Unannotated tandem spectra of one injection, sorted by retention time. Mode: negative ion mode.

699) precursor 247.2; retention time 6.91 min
247.2=100

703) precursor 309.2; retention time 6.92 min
183.0=13
309.2=100

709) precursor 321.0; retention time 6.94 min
167.1=100

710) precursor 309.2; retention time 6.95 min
184.0=7
309.2=100

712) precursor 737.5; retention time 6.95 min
126.9=16
248.8=11
250.8=98
252.8=89
371.1=12
403.8=40
405.8=100
407.8=63
408.8=14
735.5=11

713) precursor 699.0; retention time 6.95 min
126.9=34
247.2=45
563.1=25
663.0=33
697.0=28
699.0=100

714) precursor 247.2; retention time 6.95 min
230.2=100

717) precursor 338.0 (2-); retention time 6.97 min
114.9=36
451.1=50
487.1=76
489.1=39
523.1=52
525.1=100
527.1=48
559.0=35
561.0=55
563.0=41

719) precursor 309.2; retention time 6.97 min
309.2=100

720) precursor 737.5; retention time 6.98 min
126.9=20
248.8=17
250.8=37
252.8=100
403.8=12
404.8=12
405.8=49
406.8=15
407.8=26
599.0=17

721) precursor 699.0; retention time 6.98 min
126.9=14
153.1=9
601.0=15
663.0=12
665.0=12
697.0=31
699.0=100

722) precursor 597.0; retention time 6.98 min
126.9=100

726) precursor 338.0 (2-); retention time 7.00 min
114.9=34
451.1=52
487.1=57
489.1=66
523.1=80
525.1=100
527.1=47
559.0=32
561.0=73
563.0=42

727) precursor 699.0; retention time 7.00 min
126.9=6
523.1=4
560.0=3
561.0=4
601.0=10
603.0=3
641.0=7
663.0=6
697.0=32
699.0=100

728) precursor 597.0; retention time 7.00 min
126.9=100
597.0=65

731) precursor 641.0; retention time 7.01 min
126.9=100

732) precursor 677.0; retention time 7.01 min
561.0=3
595.0=19
596.0=13
597.0=100
598.0=17
599.0=53
600.0=4

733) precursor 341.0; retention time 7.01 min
339.2=100

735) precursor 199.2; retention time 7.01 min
199.2=100

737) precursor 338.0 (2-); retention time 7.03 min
451.1=24
487.1=48
489.1=50
491.1=24
523.1=61
525.1=100
527.1=45
559.0=32
561.0=71
563.0=54

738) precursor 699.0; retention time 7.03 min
126.9=5
559.0=6
561.0=10
601.0=10
603.0=5
641.0=3
662.0=3
663.0=6
697.0=27
699.0=100

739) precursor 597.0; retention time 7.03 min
126.9=100
561.0=48
563.0=62
597.0=63

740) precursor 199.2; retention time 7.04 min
115.2=11
199.2=100

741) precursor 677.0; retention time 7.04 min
126.9=3
561.0=8
595.0=40
596.0=12
596.8=3
597.0=100
598.0=25
599.0=69

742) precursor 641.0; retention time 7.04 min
126.9=100
341.0=71
401.0=73

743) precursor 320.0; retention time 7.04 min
167.1=100

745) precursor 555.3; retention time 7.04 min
253.1=5
555.3=100

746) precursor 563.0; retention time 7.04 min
114.9=68
116.9=52
126.9=86
457.1=60
491.1=58
491.1=70
493.1=100
527.1=84
529.1=52
563.0=56

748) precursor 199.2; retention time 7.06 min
199.2=100

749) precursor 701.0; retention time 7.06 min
126.9=23
525.1=7
563.0=20
603.0=7
663.0=16
699.0=46
701.0=100

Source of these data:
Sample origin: Asparagopsis taxiformis
Acquired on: Bruker timsTOF
Preparation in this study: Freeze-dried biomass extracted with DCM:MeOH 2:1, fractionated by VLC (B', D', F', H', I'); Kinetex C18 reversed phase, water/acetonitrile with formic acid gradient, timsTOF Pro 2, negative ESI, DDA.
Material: gametophyte thalli
Time: Winter
Sampling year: 2023
This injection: site: Bat galim
Project: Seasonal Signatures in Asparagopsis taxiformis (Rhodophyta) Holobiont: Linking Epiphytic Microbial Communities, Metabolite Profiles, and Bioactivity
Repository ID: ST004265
